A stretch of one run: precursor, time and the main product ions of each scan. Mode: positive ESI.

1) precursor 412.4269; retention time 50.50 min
MZ | RA (%)
164.110 | 5
167.072 | 3
171.005 | 13
189.016 | 25
296.839 | 3
301.141 | 100
382.402 | 4
394.406 | 11

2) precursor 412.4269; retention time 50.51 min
MZ | RA (%)
141.132 | 3
171.072 | 5
185.103 | 2
201.167 | 2
209.075 | 3
239.247 | 3
257.203 | 2
299.274 | 2
300.332 | 4
301.137 | 57
313.306 | 3
314.358 | 4
324.391 | 3
327.299 | 3
335.355 | 3
337.817 | 3
340.320 | 3
342.308 | 11
349.270 | 3
352.340 | 12
353.240 | 5
354.418 | 4
355.299 | 2
356.671 | 6
366.445 | 10
367.434 | 2
369.378 | 2
370.300 | 4
376.217 | 2
377.377 | 21
380.445 | 8
381.427 | 2
394.362 | 100
395.388 | 66
403.474 | 4
412.429 | 90

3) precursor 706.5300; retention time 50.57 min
MZ | RA (%)
184.073 | 100
185.077 | 22
186.078 | 10

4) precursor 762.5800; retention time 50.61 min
MZ | RA (%)
184.015 | 100
185.092 | 32
186.111 | 9
283.092 | 4
431.240 | 4
461.945 | 2
475.457 | 3
481.184 | 3
505.277 | 5
506.177 | 3
507.224 | 5
546.775 | 2
575.635 | 2
576.667 | 5
577.603 | 79
578.595 | 3
584.409 | 4
585.098 | 2
603.725 | 5
621.607 | 8
675.683 | 2
703.106 | 6
704.138 | 7
704.762 | 26
727.589 | 3
744.883 | 26
745.699 | 4

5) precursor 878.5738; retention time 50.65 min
MZ | RA (%)
287.042 | 17
299.024 | 31
300.988 | 48
339.355 | 100
340.231 | 25
426.392 | 18
449.321 | 20
451.195 | 20
463.478 | 18
490.844 | 16
538.250 | 17
540.340 | 22
575.566 | 28
577.394 | 13
578.954 | 19
604.702 | 15
618.513 | 30
619.416 | 21
635.623 | 24
636.578 | 24
675.638 | 14
679.741 | 67
702.805 | 23
708.551 | 17
730.597 | 13
744.820 | 15
756.728 | 15
791.420 | 16
800.791 | 22
820.748 | 53
828.673 | 14
834.970 | 13
849.553 | 23
855.370 | 17
860.783 | 88
861.767 | 95

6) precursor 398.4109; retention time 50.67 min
MZ | RA (%)
199.061 | 16
225.212 | 3
255.250 | 2
299.218 | 100
321.288 | 3
322.116 | 3
338.383 | 4
340.333 | 4
363.316 | 2
381.445 | 20
382.379 | 2

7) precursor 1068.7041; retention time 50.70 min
MZ | RA (%)
564.684 | 18
582.638 | 100
583.761 | 3
744.667 | 29
905.863 | 5
906.787 | 40
909.197 | 2
1050.841 | 18

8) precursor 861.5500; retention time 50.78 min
MZ | RA (%)
282.988 | 100
283.958 | 34
284.969 | 35
505.311 | 4
518.721 | 5
519.581 | 18
536.684 | 3
537.668 | 19
555.325 | 2
577.801 | 12
578.637 | 14
579.647 | 40
599.630 | 7
600.654 | 16
601.594 | 64
604.517 | 5
605.462 | 2
619.702 | 9
676.760 | 7
698.911 | 3
699.734 | 11
730.647 | 22
774.701 | 3
787.609 | 3
803.495 | 3
815.782 | 2
825.688 | 3
843.637 | 16
844.671 | 5
845.388 | 2

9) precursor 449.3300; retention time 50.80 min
MZ | RA (%)
125.137 | 5
141.132 | 38
142.111 | 40
143.125 | 11
150.056 | 5
151.128 | 7
233.185 | 4
239.133 | 5
245.184 | 2
248.172 | 3
263.234 | 3
265.333 | 4
277.349 | 3
289.313 | 51
290.282 | 100
291.240 | 62
291.854 | 3
296.269 | 5
308.355 | 22
309.317 | 20
342.698 | 4
347.211 | 6
351.289 | 6
377.851 | 4
386.944 | 6
389.440 | 10
391.475 | 22
407.372 | 7
431.496 | 67
432.364 | 21
433.361 | 8
440.816 | 7
441.442 | 7

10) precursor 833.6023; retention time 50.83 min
MZ | RA (%)
95.884 | 2
106.888 | 3
149.044 | 3
156.965 | 3
184.073 | 100
185.076 | 11
187.224 | 2
282.054 | 2
283.018 | 14
355.070 | 6
356.071 | 4
486.361 | 3
551.510 | 4
569.278 | 2
755.821 | 2

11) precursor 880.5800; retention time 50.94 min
MZ | RA (%)
239.269 | 2
286.981 | 93
421.431 | 2
430.281 | 2
463.296 | 2
476.367 | 2
491.405 | 3
507.541 | 2
523.525 | 3
538.625 | 6
551.871 | 3
556.651 | 100
557.431 | 5
601.675 | 5
620.648 | 2
625.452 | 5
674.778 | 2
709.041 | 2
718.025 | 5
718.666 | 10
719.707 | 6
748.641 | 3
762.793 | 2
786.673 | 2
793.694 | 3
816.816 | 2
822.669 | 4
832.692 | 2
844.779 | 6
854.296 | 3
862.812 | 20
863.736 | 17
875.839 | 2

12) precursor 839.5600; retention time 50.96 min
MZ | RA (%)
184.064 | 5
347.286 | 4
403.372 | 3
424.838 | 3
457.287 | 3
475.253 | 87
476.306 | 4
483.252 | 53
484.194 | 5
500.316 | 2
501.284 | 100
549.615 | 2
577.797 | 2
654.782 | 6
707.585 | 4
724.745 | 8
752.691 | 4
762.895 | 3
768.554 | 2
780.765 | 2
803.606 | 2
821.755 | 38
822.779 | 3

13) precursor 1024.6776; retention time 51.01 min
MZ | RA (%)
502.691 | 4
520.609 | 39
538.716 | 14
839.965 | 2
844.856 | 13
862.962 | 11
1005.415 | 2
1006.824 | 100

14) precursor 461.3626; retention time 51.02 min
MZ | RA (%)
83.119 | 6
85.117 | 23
99.093 | 36
141.127 | 74
149.038 | 6
155.102 | 48
167.035 | 3
286.793 | 2
288.066 | 8
289.140 | 100
303.115 | 89
307.233 | 34
320.693 | 2
321.366 | 28
443.339 | 9
452.794 | 2

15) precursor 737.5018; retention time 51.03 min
MZ | RA (%)
184.076 | 70
185.076 | 13
186.113 | 13
313.315 | 11
413.394 | 7
427.318 | 12
471.510 | 7
516.427 | 8
535.693 | 9
551.708 | 12
552.670 | 100
561.618 | 8
562.750 | 9
569.376 | 12
581.472 | 8
591.551 | 8
596.604 | 55
615.690 | 11
619.393 | 9
621.179 | 13
635.622 | 7
639.758 | 9
661.526 | 15
667.471 | 7
676.678 | 7
677.671 | 28
678.659 | 13
679.558 | 52
684.840 | 8
693.512 | 19
701.717 | 8
702.805 | 14
705.427 | 11
718.747 | 28
719.656 | 55
720.750 | 45

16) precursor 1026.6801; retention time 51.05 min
MZ | RA (%)
264.286 | 3
520.664 | 19
521.700 | 16
522.719 | 13
537.649 | 2
538.497 | 3
539.723 | 7
540.700 | 4
577.768 | 2
684.544 | 12
702.815 | 4
778.764 | 2
846.803 | 3
847.732 | 2
863.711 | 6
864.751 | 16
891.970 | 3
916.352 | 2
951.000 | 3
964.981 | 2
967.325 | 2
968.543 | 3
995.883 | 2
1008.885 | 100

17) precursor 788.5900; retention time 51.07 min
MZ | RA (%)
184.037 | 94
184.936 | 10
186.047 | 4
602.699 | 6
603.626 | 100
604.570 | 3
730.740 | 22
770.749 | 11
771.796 | 7

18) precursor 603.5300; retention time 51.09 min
MZ | RA (%)
135.104 | 7
137.143 | 2
149.028 | 7
151.126 | 4
163.170 | 4
165.161 | 5
173.162 | 2
187.178 | 3
195.137 | 2
219.234 | 2
223.156 | 2
247.301 | 20
265.238 | 100
266.260 | 2
303.326 | 5
313.297 | 17
314.338 | 21
315.318 | 14
321.322 | 43
322.217 | 2
323.389 | 5
341.366 | 8
342.340 | 16
343.390 | 5
529.609 | 20
545.436 | 2
547.729 | 6
567.572 | 3
585.660 | 8

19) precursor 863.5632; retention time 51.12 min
MZ | RA (%)
339.327 | 3
345.298 | 3
427.340 | 5
499.235 | 16
501.340 | 3
506.669 | 3
519.834 | 8
520.611 | 17
521.637 | 18
525.372 | 24
537.665 | 5
538.739 | 3
539.766 | 6
579.852 | 3
581.383 | 10
599.516 | 3
602.668 | 5
603.785 | 32
664.754 | 4
703.730 | 3
705.395 | 4
718.972 | 3
731.658 | 13
732.668 | 32
733.928 | 3
743.787 | 4
745.687 | 3
776.767 | 4
787.737 | 4
789.765 | 4
805.568 | 9
819.604 | 4
820.488 | 4
828.561 | 7
845.742 | 100
846.870 | 8

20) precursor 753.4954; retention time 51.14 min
MZ | RA (%)
184.139 | 4
391.335 | 2
569.571 | 10
570.535 | 14
693.577 | 78
694.553 | 100
695.661 | 4
706.612 | 2
735.650 | 6
736.613 | 3

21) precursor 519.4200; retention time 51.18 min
MZ | RA (%)
136.984 | 4
169.111 | 3
216.178 | 3
221.136 | 3
224.223 | 5
233.162 | 4
257.221 | 3
263.293 | 3
264.308 | 19
309.332 | 6
311.173 | 5
377.440 | 3
385.441 | 5
395.486 | 3
397.161 | 3
405.289 | 9
407.490 | 8
413.197 | 3
416.273 | 7
419.414 | 5
441.504 | 10
447.182 | 4
456.096 | 14
459.236 | 11
461.421 | 10
462.224 | 4
465.504 | 3
473.980 | 9
475.533 | 3
477.491 | 7
487.312 | 3
491.560 | 8
499.697 | 5
501.542 | 100
502.367 | 15
503.333 | 7

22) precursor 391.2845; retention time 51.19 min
MZ | RA (%)
71.099 | 13
113.096 | 30
148.997 | 89
166.983 | 17
251.073 | 3
260.991 | 19
279.136 | 100
279.989 | 3
373.440 | 5

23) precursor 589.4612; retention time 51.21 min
MZ | RA (%)
169.074 | 4
191.220 | 4
251.240 | 11
265.273 | 19
269.261 | 7
285.273 | 4
302.344 | 4
307.152 | 5
309.315 | 3
327.384 | 24
337.351 | 4
341.369 | 13
343.101 | 6
353.406 | 8
402.151 | 5
439.673 | 7
442.448 | 4
444.531 | 4
459.501 | 3
461.873 | 3
513.480 | 9
515.468 | 4
516.702 | 3
529.572 | 6
531.496 | 88
532.458 | 5
533.751 | 5
542.883 | 4
543.694 | 6
547.794 | 5
553.642 | 7
560.258 | 6
570.627 | 7
571.556 | 100
572.512 | 12
581.004 | 4

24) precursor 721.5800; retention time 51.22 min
MZ | RA (%)
184.033 | 100
184.975 | 10
186.095 | 2
661.479 | 2
702.648 | 5
703.676 | 11

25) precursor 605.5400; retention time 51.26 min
MZ | RA (%)
135.037 | 8
136.123 | 5
149.163 | 5
150.179 | 3
151.137 | 7
152.154 | 3
163.164 | 8
165.140 | 6
177.109 | 5
247.265 | 21
248.230 | 17
249.298 | 4
252.182 | 3
265.249 | 100
266.239 | 98
267.239 | 27
303.319 | 6
304.362 | 3
321.275 | 34
322.296 | 51
323.357 | 17
513.655 | 3
529.607 | 4
530.587 | 26
531.542 | 21
548.602 | 9
549.540 | 6
586.664 | 5
587.599 | 10

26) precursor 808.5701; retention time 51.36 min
MZ | RA (%)
184.022 | 15
222.058 | 3
537.405 | 6
621.654 | 3
634.650 | 9
648.462 | 5
649.554 | 47
650.526 | 9
659.546 | 4
676.643 | 11
677.615 | 45
678.586 | 100
694.561 | 17
749.647 | 10
762.638 | 9
790.704 | 3

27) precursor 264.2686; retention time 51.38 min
MZ | RA (%)
82.089 | 2
106.059 | 2
128.122 | 1
130.174 | 2
132.061 | 52
133.148 | 49
138.138 | 1
179.968 | 2
181.209 | 3
193.169 | 2
205.178 | 3
207.121 | 2
222.115 | 3
229.261 | 2
234.261 | 3
236.262 | 3
237.263 | 2
247.189 | 13
264.270 | 100

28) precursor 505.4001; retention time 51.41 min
MZ | RA (%)
109.103 | 18
138.156 | 4
155.204 | 5
173.189 | 14
178.068 | 6
213.210 | 22
221.230 | 33
223.211 | 5
228.197 | 5
247.141 | 8
253.177 | 5
264.270 | 14
266.163 | 24
271.309 | 6
277.188 | 8
283.197 | 20
297.253 | 4
341.117 | 10
353.366 | 8
381.467 | 6
384.380 | 4
386.466 | 20
401.285 | 8
416.136 | 12
417.143 | 23
421.428 | 8
428.958 | 5
433.436 | 4
445.505 | 5
447.256 | 30
469.516 | 14
470.449 | 6
473.772 | 15
487.494 | 100
488.537 | 52
489.264 | 10

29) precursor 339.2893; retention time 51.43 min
MZ | RA (%)
81.041 | 20
83.107 | 9
85.100 | 4
93.060 | 4
95.047 | 24
107.099 | 7
111.089 | 8
121.143 | 17
123.050 | 9
125.119 | 6
135.052 | 24
137.091 | 6
139.080 | 4
149.111 | 17
151.162 | 9
153.177 | 5
163.072 | 10
165.152 | 6
167.191 | 4
175.150 | 3
177.190 | 10
179.212 | 4
181.227 | 3
191.165 | 4
195.198 | 4
209.227 | 3
223.266 | 4
247.197 | 56
263.266 | 2
265.218 | 100
266.021 | 6
267.301 | 6
279.284 | 5
303.293 | 9
321.249 | 44
322.383 | 8

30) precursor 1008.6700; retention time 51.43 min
MZ | RA (%)
91.039 | 2
97.029 | 5
127.039 | 3
145.050 | 2
252.269 | 15
253.272 | 10
256.264 | 3
264.269 | 100
265.272 | 73
266.275 | 16
282.279 | 14
283.283 | 11
284.286 | 2
504.512 | 3
505.518 | 3
506.521 | 3

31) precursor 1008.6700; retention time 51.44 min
MZ | RA (%)
256.290 | 2
264.254 | 63
265.269 | 51
266.283 | 13
282.299 | 2
283.267 | 3
490.580 | 3
491.580 | 5
502.599 | 46
503.613 | 65
504.599 | 53
505.605 | 12
506.610 | 9
520.639 | 66
521.626 | 100
522.592 | 80
682.741 | 8
683.692 | 17
684.709 | 26
844.760 | 11
845.791 | 33
846.758 | 79

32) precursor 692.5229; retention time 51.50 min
MZ | RA (%)
184.036 | 100
185.004 | 17
569.624 | 14
675.683 | 3

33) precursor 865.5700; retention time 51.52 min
MZ | RA (%)
415.701 | 8
501.312 | 6
525.514 | 4
527.560 | 9
541.785 | 5
552.664 | 23
565.701 | 8
582.387 | 10
589.716 | 5
599.451 | 6
604.779 | 4
605.720 | 19
607.811 | 4
623.765 | 8
647.637 | 6
670.516 | 5
687.412 | 6
722.547 | 6
723.170 | 5
727.896 | 4
733.708 | 8
734.678 | 10
753.503 | 8
760.968 | 10
788.637 | 8
789.652 | 11
791.604 | 7
803.930 | 6
805.746 | 6
806.742 | 26
807.572 | 16
808.228 | 5
829.679 | 6
847.672 | 100
848.976 | 16
851.595 | 5

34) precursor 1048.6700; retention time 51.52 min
MZ | RA (%)
347.094 | 1
365.106 | 1
509.148 | 1
510.152 | 1
527.159 | 2
528.163 | 1
723.558 | 2
724.560 | 1
884.610 | 6
885.612 | 36
886.614 | 37
1048.667 | 100

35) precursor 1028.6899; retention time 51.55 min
MZ | RA (%)
425.374 | 7
520.869 | 5
521.726 | 8
522.711 | 22
523.603 | 7
524.874 | 7
541.625 | 6
616.774 | 5
645.746 | 7
647.865 | 5
654.522 | 5
655.386 | 10
684.771 | 5
705.188 | 5
711.699 | 8
768.790 | 6
797.807 | 11
825.003 | 6
827.027 | 6
847.706 | 14
848.635 | 7
866.244 | 7
866.847 | 9
867.923 | 25
899.025 | 8
929.562 | 6
942.875 | 8
966.988 | 5
968.098 | 12
970.889 | 12
983.150 | 6
993.792 | 15
1006.627 | 13
1010.743 | 100
1011.367 | 7
1016.800 | 12

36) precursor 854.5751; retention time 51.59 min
MZ | RA (%)
184.076 | 13
198.023 | 9
351.312 | 9
371.401 | 15
393.443 | 14
416.272 | 10
434.278 | 18
462.298 | 10
515.651 | 15
517.388 | 14
530.656 | 17
564.320 | 13
577.735 | 10
579.510 | 23
608.474 | 10
668.652 | 10
669.569 | 14
688.414 | 28
695.482 | 25
696.903 | 14
697.982 | 15
700.608 | 14
712.677 | 25
736.956 | 10
739.713 | 29
754.709 | 14
760.411 | 14
791.859 | 9
794.781 | 60
795.957 | 22
796.658 | 20
820.989 | 20
833.661 | 26
834.539 | 19
836.833 | 100
837.795 | 99

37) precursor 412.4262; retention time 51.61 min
MZ | RA (%)
123.143 | 2
254.261 | 2
299.320 | 2
301.188 | 20
310.880 | 3
313.242 | 2
377.463 | 2
383.656 | 3
394.452 | 100
395.392 | 20

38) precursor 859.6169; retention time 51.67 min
MZ | RA (%)
184.074 | 10
265.009 | 4
283.019 | 100
577.520 | 22
599.502 | 3

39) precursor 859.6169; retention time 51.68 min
MZ | RA (%)
282.984 | 100
413.371 | 3
495.474 | 2
521.434 | 6
575.517 | 3
577.610 | 42
599.582 | 51
617.707 | 4
623.505 | 2
674.759 | 8
699.634 | 3
700.622 | 7
701.671 | 2
728.579 | 6
729.686 | 3
801.641 | 2
841.689 | 15

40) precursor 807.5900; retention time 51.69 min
MZ | RA (%)
101.931 | 5
106.882 | 6
149.011 | 4
184.073 | 100
185.077 | 21
258.127 | 11
260.862 | 6
263.030 | 5
270.727 | 6
311.696 | 5
356.105 | 22
357.108 | 17
408.182 | 6
567.282 | 5
590.418 | 5
727.537 | 6

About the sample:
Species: Homo sapiens
Instrument: LTQ Orbitrap Velos
Study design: Lipidomics of primary human airway epithelial cells infected with recombinant icMERS-CoV or mock-treated, sampled over a 0 to 48 h time course. The design compares infected with time-matched mock cells to define the host lipid response.
This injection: method: lipidomics, positive mode, LC-MS/MS, LTQ Orbitrap Velos; extract: MPLEx chloroform/methanol, lipid phase; time: 12 h; treatment: icMERS-CoV infection; material: primary human airway epithelial cells
Title: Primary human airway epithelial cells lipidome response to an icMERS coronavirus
